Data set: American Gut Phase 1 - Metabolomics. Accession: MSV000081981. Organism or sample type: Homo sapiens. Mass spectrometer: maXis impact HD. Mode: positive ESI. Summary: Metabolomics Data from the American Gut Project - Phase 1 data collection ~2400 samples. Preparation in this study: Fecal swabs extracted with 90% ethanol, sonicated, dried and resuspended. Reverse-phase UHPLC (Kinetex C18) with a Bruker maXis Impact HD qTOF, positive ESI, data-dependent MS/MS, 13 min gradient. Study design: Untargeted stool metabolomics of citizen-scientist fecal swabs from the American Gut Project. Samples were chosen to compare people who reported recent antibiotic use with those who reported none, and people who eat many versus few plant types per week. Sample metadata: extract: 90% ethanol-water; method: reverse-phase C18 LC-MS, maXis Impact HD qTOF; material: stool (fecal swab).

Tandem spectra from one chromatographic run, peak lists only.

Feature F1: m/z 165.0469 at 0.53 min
[
123.0423 = 100%
119.0470 = 28%
147.0426 = 10%
122.0924 = 8%
109.0618 = 8%
118.9414 = 8%
120.0519 = 7%
136.9525 = 7%
124.0897 = 5%
]

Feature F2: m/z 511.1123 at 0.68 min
[
267.0516 = 100%
268.0514 = 21%
147.9917 = 16%
293.8913 = 9%
266.1094 = 7%
330.8390 = 7%
339.1858 = 6%
360.9834 = 6%
154.0859 = 6%
507.8611 = 6%
280.0733 = 5%
166.0008 = 5%
253.0386 = 5%
511.1154 = 5%
173.9509 = 5%
356.9962 = 5%
508.1654 = 5%
236.0351 = 5%
]

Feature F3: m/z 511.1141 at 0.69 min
[
267.0509 = 100%
268.0564 = 15%
327.0434 = 12%
371.0923 = 9%
447.0258 = 8%
237.0248 = 8%
375.8476 = 7%
238.0444 = 7%
385.0016 = 7%
270.0460 = 6%
345.1335 = 6%
314.1445 = 6%
328.1488 = 6%
274.0337 = 6%
467.6772 = 6%
148.9906 = 5%
298.9856 = 5%
412.9902 = 5%
]

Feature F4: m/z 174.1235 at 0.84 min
[
174.1208 = 100%
87.0433 = 20%
140.9512 = 15%
134.9971 = 14%
161.0526 = 13%
106.9781 = 12%
118.9405 = 10%
131.9281 = 9%
143.0832 = 8%
]

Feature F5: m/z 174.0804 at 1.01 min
[
104.0688 = 100%
144.9546 = 75%
147.0342 = 57%
]

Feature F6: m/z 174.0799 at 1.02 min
[
174.0797 = 100%
84.9594 = 53%
85.9620 = 33%
134.9420 = 23%
133.9758 = 21%
100.0240 = 18%
]

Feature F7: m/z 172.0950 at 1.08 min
[
84.9584 = 100%
172.0971 = 65%
125.9827 = 25%
142.9728 = 22%
131.9266 = 16%
102.9677 = 16%
166.9728 = 16%
143.9951 = 12%
]

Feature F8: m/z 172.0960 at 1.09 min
[
84.9599 = 100%
143.9990 = 26%
125.9876 = 25%
134.9479 = 24%
172.0996 = 20%
148.9752 = 17%
130.0595 = 15%
152.9524 = 11%
153.0027 = 10%
]

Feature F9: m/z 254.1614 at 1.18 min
[
254.1624 = 100%
195.1135 = 69%
167.1169 = 10%
196.1147 = 10%
125.0695 = 8%
194.1284 = 8%
212.1431 = 7%
220.1015 = 3%
97.0741 = 3%
168.1206 = 3%
99.0777 = 3%
137.0455 = 3%
231.9425 = 3%
131.0844 = 3%
155.0785 = 3%
221.1058 = 3%
177.0055 = 3%
150.0887 = 3%
]

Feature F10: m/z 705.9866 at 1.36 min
[
644.0094 = 100%
645.0157 = 13%
602.0209 = 12%
622.0235 = 9%
677.9937 = 9%
603.0549 = 8%
581.7968 = 8%
582.0252 = 7%
685.9841 = 7%
473.9415 = 7%
245.9349 = 6%
424.7740 = 6%
84.9122 = 6%
294.8599 = 6%
325.9336 = 5%
497.9998 = 5%
397.0038 = 5%
643.2004 = 5%
]

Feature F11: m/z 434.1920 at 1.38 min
[
434.1925 = 100%
224.8885 = 11%
407.0886 = 11%
356.0641 = 9%
355.2099 = 9%
130.0832 = 8%
243.9596 = 8%
342.8599 = 8%
235.0662 = 8%
307.1222 = 8%
204.0402 = 8%
289.1696 = 8%
206.0158 = 7%
231.0634 = 7%
127.0852 = 7%
251.9295 = 7%
207.0655 = 6%
323.1468 = 6%
]

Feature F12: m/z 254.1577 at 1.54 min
[
254.1612 = 100%
195.1117 = 64%
196.1158 = 14%
167.1177 = 13%
167.1414 = 3%
237.1315 = 3%
194.1289 = 2%
220.1029 = 2%
125.0702 = 2%
133.0812 = 2%
117.9973 = 2%
]

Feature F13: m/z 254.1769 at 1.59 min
[
195.1114 = 100%
196.1160 = 29%
167.1176 = 23%
125.0712 = 8%
194.1313 = 7%
238.1284 = 5%
194.9573 = 5%
239.1253 = 4%
133.0811 = 4%
113.9286 = 4%
114.8837 = 4%
]

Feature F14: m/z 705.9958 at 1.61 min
[
644.0099 = 100%
602.0244 = 21%
645.0107 = 15%
443.9028 = 10%
455.9859 = 10%
471.8126 = 10%
582.6046 = 9%
686.9700 = 8%
308.9289 = 7%
313.2114 = 7%
490.4294 = 7%
495.8933 = 7%
507.9026 = 7%
595.2170 = 7%
352.9420 = 6%
413.8557 = 6%
518.0732 = 6%
603.0304 = 6%
]

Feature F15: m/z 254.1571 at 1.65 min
[
254.1597 = 100%
195.1137 = 70%
194.1287 = 14%
196.1182 = 13%
238.1230 = 5%
237.1316 = 5%
125.0699 = 5%
168.1217 = 5%
167.1181 = 3%
212.1342 = 2%
117.0521 = 2%
154.0524 = 2%
166.1354 = 2%
153.0695 = 2%
176.1255 = 2%
]

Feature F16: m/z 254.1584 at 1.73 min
[
254.1617 = 100%
195.1119 = 52%
196.1173 = 9%
167.1176 = 7%
238.1207 = 5%
125.0723 = 4%
237.1332 = 4%
194.1288 = 3%
197.1148 = 2%
126.0865 = 2%
98.0610 = 2%
168.1142 = 2%
207.1125 = 2%
119.0514 = 2%
]

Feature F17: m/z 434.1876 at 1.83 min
[
434.1904 = 100%
201.0677 = 17%
257.1938 = 15%
97.1111 = 13%
323.1511 = 12%
89.1075 = 10%
127.0874 = 9%
103.0340 = 9%
411.9836 = 9%
249.1438 = 8%
225.1709 = 7%
390.0635 = 7%
399.1587 = 7%
386.4351 = 6%
220.8129 = 6%
416.1755 = 6%
387.2528 = 5%
393.1869 = 5%
]

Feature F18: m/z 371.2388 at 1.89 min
[
254.1621 = 100%
195.1109 = 62%
118.0857 = 29%
371.2387 = 23%
194.1293 = 12%
197.9302 = 10%
93.0513 = 9%
189.1624 = 8%
196.1049 = 8%
119.0896 = 8%
347.9923 = 8%
266.9676 = 7%
272.9861 = 7%
264.9911 = 6%
173.0915 = 6%
192.9043 = 5%
]

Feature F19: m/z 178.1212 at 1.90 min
[
178.1209 = 100%
119.0485 = 22%
132.0032 = 10%
167.0260 = 10%
158.9664 = 9%
91.0514 = 8%
118.9210 = 8%
159.9463 = 8%
104.0516 = 7%
120.0578 = 7%
146.0096 = 7%
104.0003 = 6%
159.9654 = 6%
139.0056 = 6%
170.9429 = 5%
84.9601 = 5%
130.9981 = 4%
]

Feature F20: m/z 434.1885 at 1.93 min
[
434.1915 = 100%
169.0948 = 13%
201.0720 = 8%
416.1814 = 7%
127.0853 = 6%
257.1861 = 4%
323.1555 = 4%
272.1499 = 4%
304.1169 = 3%
392.1867 = 3%
366.4072 = 3%
266.1038 = 3%
248.0832 = 2%
295.1908 = 2%
320.3379 = 2%
326.1670 = 2%
177.0113 = 2%
254.1295 = 2%
]

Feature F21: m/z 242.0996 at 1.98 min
[
201.9605 = 100%
127.0715 = 66%
200.1081 = 61%
140.9976 = 56%
177.0410 = 51%
220.0495 = 49%
224.0930 = 49%
211.2018 = 44%
]

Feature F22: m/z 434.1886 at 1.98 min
[
434.1903 = 100%
169.0994 = 14%
201.0722 = 6%
264.1194 = 4%
266.1003 = 4%
346.0999 = 3%
159.0552 = 3%
304.1194 = 3%
215.0820 = 3%
348.1467 = 3%
90.0546 = 3%
276.0778 = 3%
392.1742 = 3%
323.1509 = 2%
306.1168 = 2%
232.1098 = 2%
112.0409 = 2%
144.0074 = 2%
]

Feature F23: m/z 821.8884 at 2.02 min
[
803.8772 = 100%
560.9017 = 36%
821.8939 = 36%
575.9223 = 26%
528.8648 = 25%
626.7759 = 24%
451.8356 = 22%
374.9832 = 22%
500.8823 = 20%
656.7823 = 20%
730.8368 = 18%
602.9127 = 16%
435.0335 = 15%
425.7987 = 14%
542.8857 = 14%
474.9709 = 13%
449.0319 = 13%
602.8726 = 13%
]

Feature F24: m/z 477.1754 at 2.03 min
[
477.1729 = 100%
276.0763 = 95%
128.0047 = 20%
200.0574 = 16%
258.0640 = 15%
220.0125 = 13%
294.0791 = 13%
368.1014 = 11%
459.1749 = 11%
190.0155 = 10%
475.1774 = 10%
310.9400 = 10%
238.1203 = 9%
439.4256 = 9%
195.1090 = 9%
144.0643 = 8%
259.1167 = 8%
474.1756 = 7%
]

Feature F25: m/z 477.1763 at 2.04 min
[
477.1733 = 100%
276.0746 = 68%
258.0661 = 23%
200.0579 = 22%
459.1554 = 11%
295.0876 = 11%
411.1338 = 11%
157.0473 = 10%
127.9960 = 8%
210.0411 = 8%
294.0865 = 8%
439.9183 = 8%
91.0523 = 8%
236.0779 = 8%
146.0108 = 8%
277.1250 = 8%
276.1091 = 7%
439.4284 = 7%
]

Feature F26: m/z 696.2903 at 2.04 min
[
477.1768 = 100%
294.0854 = 30%
258.0618 = 23%
478.1756 = 18%
276.0738 = 14%
479.1754 = 13%
459.1705 = 13%
478.1530 = 13%
311.1101 = 10%
259.3259 = 10%
277.0769 = 9%
641.0538 = 9%
323.1068 = 8%
467.0491 = 8%
128.0041 = 8%
675.9811 = 8%
250.0871 = 8%
255.0824 = 8%
]

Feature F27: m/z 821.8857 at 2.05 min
[
821.8920 = 100%
803.8788 = 86%
374.9876 = 67%
449.0213 = 40%
730.8239 = 40%
602.9191 = 34%
626.7781 = 27%
542.8884 = 23%
500.8842 = 22%
357.9667 = 20%
804.8815 = 20%
560.9067 = 19%
501.8825 = 18%
451.8270 = 17%
302.9336 = 16%
301.9239 = 15%
469.8384 = 15%
575.9143 = 14%
]

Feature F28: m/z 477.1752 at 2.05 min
[
477.1774 = 100%
276.0746 = 74%
258.0691 = 35%
204.0858 = 14%
146.0106 = 11%
218.0670 = 11%
238.1240 = 9%
168.0006 = 9%
459.1677 = 8%
128.0046 = 7%
259.0714 = 7%
277.0731 = 6%
183.9897 = 6%
243.7271 = 6%
349.1091 = 6%
186.0606 = 6%
230.0432 = 6%
277.1331 = 6%
]

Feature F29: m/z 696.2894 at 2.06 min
[
477.1748 = 100%
478.1733 = 18%
258.0649 = 18%
276.0718 = 17%
459.1650 = 10%
329.0916 = 7%
675.9656 = 7%
284.9290 = 7%
218.0692 = 7%
479.1844 = 6%
348.9354 = 5%
402.9764 = 5%
184.8195 = 4%
434.9350 = 4%
230.0450 = 4%
244.9496 = 4%
246.0671 = 4%
278.0669 = 4%
]

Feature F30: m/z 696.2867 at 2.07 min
[
477.1797 = 100%
276.0748 = 20%
294.0891 = 18%
478.1763 = 17%
258.0689 = 14%
677.9706 = 9%
435.0026 = 8%
264.0819 = 7%
258.0359 = 6%
249.0922 = 5%
481.1776 = 4%
473.7282 = 4%
634.0497 = 4%
385.0293 = 4%
568.0649 = 4%
344.0737 = 4%
299.9187 = 4%
492.1374 = 4%
]

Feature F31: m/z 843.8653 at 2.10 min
[
843.8624 = 100%
528.8763 = 13%
840.8604 = 10%
437.2285 = 10%
602.9007 = 9%
171.0664 = 8%
511.4970 = 8%
277.1293 = 8%
414.9214 = 8%
795.6041 = 7%
831.7657 = 7%
413.1613 = 7%
719.0220 = 7%
258.0685 = 7%
457.3588 = 7%
409.9575 = 6%
465.1744 = 6%
655.8838 = 6%
]

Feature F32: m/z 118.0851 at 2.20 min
[
118.0847 = 100%
110.0060 = 11%
99.9993 = 10%
]

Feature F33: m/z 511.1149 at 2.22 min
[
267.0514 = 100%
467.5659 = 15%
185.0538 = 11%
121.9876 = 10%
407.1429 = 9%
371.0699 = 9%
268.0580 = 9%
352.1211 = 9%
418.3693 = 9%
309.0231 = 8%
178.0878 = 8%
288.9039 = 8%
449.7606 = 8%
133.9725 = 7%
224.0179 = 7%
421.1261 = 7%
234.0850 = 6%
266.1873 = 6%
]

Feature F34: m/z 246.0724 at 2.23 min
[
126.0115 = 100%
227.0588 = 17%
88.0383 = 12%
127.0135 = 12%
128.0065 = 4%
124.0876 = 4%
246.0745 = 4%
116.0712 = 3%
]

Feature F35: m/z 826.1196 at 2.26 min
[
622.0281 = 100%
205.0966 = 29%
188.0699 = 24%
623.0307 = 19%
540.0031 = 9%
146.0577 = 8%
477.9863 = 7%
331.9593 = 5%
118.0676 = 4%
577.3593 = 3%
]

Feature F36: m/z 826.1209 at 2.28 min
[
622.0290 = 100%
205.0973 = 28%
188.0701 = 17%
623.0338 = 10%
189.0724 = 5%
477.9905 = 5%
146.0580 = 4%
539.9948 = 3%
331.9558 = 3%
413.9832 = 3%
]

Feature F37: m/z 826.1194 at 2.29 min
[
622.0291 = 100%
205.0981 = 32%
188.0707 = 17%
623.0266 = 17%
477.9977 = 5%
290.9232 = 4%
206.0992 = 4%
130.0631 = 3%
]

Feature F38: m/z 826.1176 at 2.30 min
[
622.0276 = 100%
205.0969 = 25%
188.0717 = 23%
623.0291 = 10%
539.9944 = 7%
476.0137 = 6%
477.9824 = 5%
621.9446 = 5%
290.9239 = 4%
189.0806 = 4%
146.0612 = 4%
393.9807 = 3%
557.1370 = 3%
411.9844 = 3%
]

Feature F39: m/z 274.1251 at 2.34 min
[
274.1244 = 100%
213.9610 = 69%
232.0549 = 63%
211.1260 = 61%
185.0503 = 57%
111.0555 = 55%
253.9832 = 55%
257.2043 = 55%
149.1270 = 53%
225.0614 = 53%
147.0427 = 51%
148.0211 = 49%
227.8864 = 49%
251.0489 = 49%
231.9863 = 47%
143.0829 = 45%
174.0436 = 45%
183.1511 = 45%
]

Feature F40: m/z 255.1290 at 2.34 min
[
239.1501 = 100%
133.0829 = 36%
89.0586 = 35%
177.1180 = 8%
173.9893 = 7%
237.1181 = 7%
237.1617 = 7%
87.0451 = 6%
192.1070 = 6%
240.9411 = 6%
142.1218 = 6%
184.9671 = 6%
231.9290 = 6%
84.0794 = 5%
102.9703 = 5%
151.0959 = 5%
211.1422 = 5%
213.9207 = 5%
]

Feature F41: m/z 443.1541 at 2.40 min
[
233.0686 = 100%
379.1640 = 20%
128.1078 = 11%
234.0699 = 11%
381.1524 = 10%
443.1515 = 7%
229.1470 = 6%
429.1404 = 5%
138.0898 = 5%
441.1674 = 5%
283.1312 = 5%
233.1036 = 4%
380.1480 = 4%
269.0520 = 4%
212.0347 = 4%
429.1896 = 4%
317.1414 = 4%
356.8314 = 4%
]

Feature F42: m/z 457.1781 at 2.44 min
[
142.1218 = 100%
393.1797 = 74%
457.1810 = 69%
394.1800 = 14%
395.1774 = 14%
455.2376 = 11%
124.1095 = 10%
252.0662 = 9%
290.1004 = 8%
145.0897 = 7%
141.1156 = 7%
252.0908 = 7%
225.0223 = 6%
318.0634 = 6%
394.1271 = 6%
319.1383 = 6%
357.1169 = 6%
393.0506 = 6%
]

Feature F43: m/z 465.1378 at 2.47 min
[
465.1405 = 100%
383.2639 = 12%
447.7946 = 12%
462.2119 = 10%
372.7094 = 10%
337.0945 = 10%
378.1070 = 10%
283.1223 = 9%
267.9670 = 8%
329.9029 = 8%
285.0451 = 8%
313.2064 = 8%
351.0846 = 8%
447.1559 = 8%
79.0185 = 7%
177.1295 = 7%
263.0616 = 7%
444.8338 = 7%
]

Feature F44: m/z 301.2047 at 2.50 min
[
283.1747 = 100%
133.0855 = 29%
89.0587 = 20%
284.1778 = 14%
177.1112 = 13%
195.1221 = 3%
]

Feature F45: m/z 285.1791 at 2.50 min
[
89.0592 = 100%
133.0847 = 80%
283.1755 = 34%
177.1111 = 29%
90.0624 = 17%
134.0885 = 17%
240.1519 = 9%
178.1149 = 7%
239.1488 = 6%
285.1814 = 5%
125.0693 = 5%
151.0954 = 3%
]

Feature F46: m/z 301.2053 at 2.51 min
[
283.1747 = 100%
89.0591 = 32%
133.0854 = 30%
284.1791 = 16%
177.1115 = 14%
]

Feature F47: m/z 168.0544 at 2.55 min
[
168.0543 = 100%
139.0514 = 33%
84.9584 = 12%
125.9860 = 7%
148.0432 = 7%
162.0059 = 5%
124.0855 = 5%
155.0973 = 5%
117.0391 = 5%
114.9488 = 4%
120.9408 = 4%
156.0062 = 4%
147.0697 = 4%
104.0293 = 4%
79.0523 = 3%
98.0922 = 3%
144.9583 = 3%
]

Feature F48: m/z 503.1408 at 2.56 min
[
421.1356 = 100%
503.1417 = 47%
405.1400 = 32%
423.1366 = 30%
361.1203 = 22%
363.1154 = 21%
154.0843 = 19%
110.0590 = 15%
136.0772 = 12%
501.0299 = 12%
501.1399 = 11%
111.0661 = 10%
172.0958 = 10%
407.1519 = 10%
424.1389 = 10%
363.0883 = 9%
152.0680 = 9%
138.0931 = 8%
]

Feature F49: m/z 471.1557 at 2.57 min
[
407.1609 = 100%
393.2090 = 42%
138.0931 = 37%
389.1456 = 32%
471.1569 = 30%
409.1565 = 25%
408.1601 = 15%
390.1483 = 11%
391.1527 = 10%
455.1414 = 9%
393.1340 = 9%
185.0973 = 8%
392.1473 = 7%
469.2351 = 7%
139.0909 = 6%
453.1435 = 6%
433.4901 = 6%
156.1090 = 6%
]

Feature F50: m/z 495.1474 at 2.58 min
[
495.1475 = 100%
493.1357 = 28%
457.1700 = 12%
225.0458 = 12%
376.1962 = 10%
196.0733 = 10%
375.1943 = 10%
241.0342 = 9%
295.1550 = 9%
309.8262 = 9%
319.9829 = 9%
342.1388 = 8%
355.8700 = 8%
263.1358 = 8%
475.0813 = 8%
377.1814 = 8%
262.1316 = 7%
295.0525 = 7%
]

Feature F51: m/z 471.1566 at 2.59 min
[
407.1617 = 100%
138.0907 = 56%
393.2079 = 47%
389.1471 = 45%
409.1562 = 40%
375.1313 = 36%
471.1602 = 15%
139.0901 = 14%
346.2030 = 12%
393.1364 = 12%
260.1366 = 11%
442.3075 = 10%
193.0965 = 10%
391.1477 = 10%
394.2083 = 9%
455.0393 = 9%
468.1939 = 9%
202.1246 = 9%
]

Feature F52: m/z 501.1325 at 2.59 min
[
421.1363 = 100%
203.1016 = 37%
501.1272 = 28%
423.1379 = 27%
110.0594 = 25%
424.1268 = 22%
154.0867 = 18%
405.1478 = 16%
231.1074 = 15%
124.0764 = 15%
422.1415 = 14%
343.1038 = 13%
403.1243 = 13%
152.0733 = 12%
183.1106 = 12%
361.1385 = 12%
305.9897 = 12%
455.5446 = 12%
]

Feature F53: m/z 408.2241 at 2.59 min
[
126.1259 = 100%
408.2232 = 15%
127.1344 = 7%
126.0850 = 5%
162.0451 = 4%
142.0848 = 4%
314.1012 = 4%
361.1520 = 4%
298.0587 = 4%
227.0307 = 4%
138.0902 = 3%
406.0901 = 3%
406.1381 = 3%
235.0961 = 3%
287.1796 = 3%
359.2583 = 3%
377.9616 = 3%
195.1093 = 3%
]

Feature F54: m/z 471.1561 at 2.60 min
[
407.1590 = 100%
138.0909 = 65%
389.1453 = 56%
409.1609 = 47%
408.1569 = 41%
393.1439 = 38%
471.1585 = 26%
393.2080 = 19%
371.1362 = 17%
156.1010 = 12%
390.1531 = 10%
410.1688 = 10%
362.0623 = 9%
335.1582 = 9%
405.1446 = 8%
391.1447 = 8%
139.0934 = 8%
429.1985 = 8%
]

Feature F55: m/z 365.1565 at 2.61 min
[
365.1577 = 100%
363.1635 = 39%
305.1563 = 5%
363.0926 = 1%
189.0428 = 1%
]

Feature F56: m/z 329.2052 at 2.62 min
[
133.0852 = 100%
89.0589 = 97%
327.2012 = 86%
177.1111 = 38%
134.0884 = 10%
90.0611 = 8%
283.1743 = 8%
221.1381 = 7%
329.2062 = 5%
239.1467 = 5%
178.1138 = 4%
]

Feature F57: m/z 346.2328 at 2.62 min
[
327.2015 = 100%
89.0589 = 46%
133.0852 = 44%
328.2045 = 36%
177.1116 = 19%
134.0883 = 6%
344.2285 = 6%
221.1380 = 5%
329.2071 = 4%
239.1487 = 3%
178.1159 = 3%
283.1754 = 3%
]

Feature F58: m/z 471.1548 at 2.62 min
[
407.1576 = 100%
138.0911 = 57%
405.1410 = 53%
154.0866 = 30%
409.1559 = 27%
389.1546 = 25%
142.1219 = 21%
390.1452 = 14%
391.1530 = 12%
371.1336 = 12%
408.1631 = 10%
156.1009 = 10%
406.1386 = 10%
333.1143 = 7%
96.0436 = 7%
387.1302 = 6%
373.1355 = 6%
183.0714 = 6%
]

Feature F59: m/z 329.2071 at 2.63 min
[
89.0591 = 100%
133.0855 = 85%
327.2009 = 80%
177.1121 = 30%
134.0886 = 9%
283.1765 = 7%
221.1390 = 6%
239.1483 = 5%
90.0635 = 4%
178.1140 = 4%
329.2066 = 3%
]

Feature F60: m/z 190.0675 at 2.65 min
[
190.0663 = 100%
161.0641 = 33%
139.0511 = 19%
126.0422 = 13%
152.0574 = 7%
168.0489 = 6%
147.0392 = 4%
148.0543 = 4%
100.9917 = 4%
169.0021 = 4%
82.0166 = 3%
97.9962 = 3%
167.9809 = 3%
133.0080 = 3%
133.9800 = 3%
132.9783 = 3%
173.0563 = 2%
148.9903 = 2%
]

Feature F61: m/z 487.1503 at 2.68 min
[
487.1513 = 100%
138.0906 = 69%
407.1569 = 68%
389.1447 = 41%
409.1555 = 28%
469.1383 = 27%
156.1038 = 14%
391.1479 = 14%
471.1384 = 10%
390.1540 = 10%
329.1248 = 8%
408.1605 = 7%
470.1414 = 6%
166.0882 = 6%
96.0421 = 6%
373.1337 = 6%
317.1266 = 6%
139.0913 = 4%
]

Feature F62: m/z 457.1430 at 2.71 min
[
409.1743 = 100%
457.1461 = 66%
365.1539 = 34%
377.1502 = 25%
156.0999 = 19%
455.1606 = 19%
126.0912 = 16%
277.0986 = 15%
410.1728 = 12%
127.0939 = 12%
371.2249 = 11%
411.1740 = 11%
233.0672 = 10%
264.8681 = 10%
379.1396 = 10%
140.1124 = 9%
301.0949 = 9%
189.0428 = 9%
]

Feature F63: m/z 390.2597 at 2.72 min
[
371.2274 = 100%
133.0851 = 33%
89.0592 = 33%
372.2315 = 21%
177.1119 = 19%
388.2542 = 15%
221.1377 = 4%
373.2321 = 4%
283.1763 = 3%
]

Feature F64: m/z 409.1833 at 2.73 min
[
407.1884 = 100%
409.1841 = 46%
349.1837 = 10%
]

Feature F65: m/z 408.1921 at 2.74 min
[
408.1917 = 100%
349.1829 = 51%
350.1873 = 9%
]

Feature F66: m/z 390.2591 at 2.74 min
[
371.2274 = 100%
133.0854 = 37%
89.0588 = 33%
372.2300 = 24%
177.1116 = 20%
388.2549 = 15%
221.1396 = 5%
373.2329 = 4%
327.2010 = 4%
283.1729 = 4%
]

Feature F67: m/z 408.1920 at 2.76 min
[
408.1920 = 100%
349.1839 = 54%
350.1861 = 11%
351.1878 = 2%
]

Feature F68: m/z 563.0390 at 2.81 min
[
293.0132 = 100%
294.0146 = 21%
295.0140 = 13%
156.0118 = 6%
272.0346 = 5%
326.9842 = 5%
363.0076 = 5%
292.9751 = 5%
311.0213 = 4%
294.2044 = 4%
339.1132 = 4%
271.0269 = 4%
345.0016 = 4%
483.0764 = 3%
309.9847 = 3%
]

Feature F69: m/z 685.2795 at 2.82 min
[
415.2538 = 100%
416.2563 = 21%
133.0857 = 16%
89.0589 = 10%
177.1119 = 7%
271.0322 = 7%
156.0112 = 4%
417.2599 = 4%
221.1376 = 3%
]

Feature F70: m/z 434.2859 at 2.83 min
[
415.2537 = 100%
133.0853 = 38%
89.0589 = 35%
432.2804 = 27%
416.2574 = 21%
177.1116 = 20%
221.1380 = 6%
417.2590 = 5%
265.1645 = 3%
371.2285 = 3%
327.2019 = 3%
]

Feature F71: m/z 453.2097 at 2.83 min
[
451.2153 = 100%
453.2111 = 26%
393.2097 = 13%
]

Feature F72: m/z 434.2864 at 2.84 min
[
415.2544 = 100%
133.0853 = 40%
89.0589 = 31%
432.2798 = 28%
416.2581 = 20%
177.1114 = 19%
221.1385 = 8%
417.2594 = 5%
371.2274 = 4%
327.1981 = 3%
]

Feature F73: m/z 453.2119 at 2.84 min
[
451.2148 = 100%
393.2101 = 13%
453.2147 = 7%
]

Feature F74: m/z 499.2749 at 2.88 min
[
499.2780 = 100%
496.3012 = 55%
155.0677 = 35%
177.1086 = 31%
261.1338 = 25%
89.0593 = 24%
399.1266 = 19%
477.0650 = 18%
133.0829 = 16%
134.0876 = 16%
277.0172 = 16%
99.0468 = 16%
337.0855 = 15%
411.2180 = 15%
137.0589 = 13%
305.1593 = 13%
461.1380 = 13%
205.0211 = 12%
]
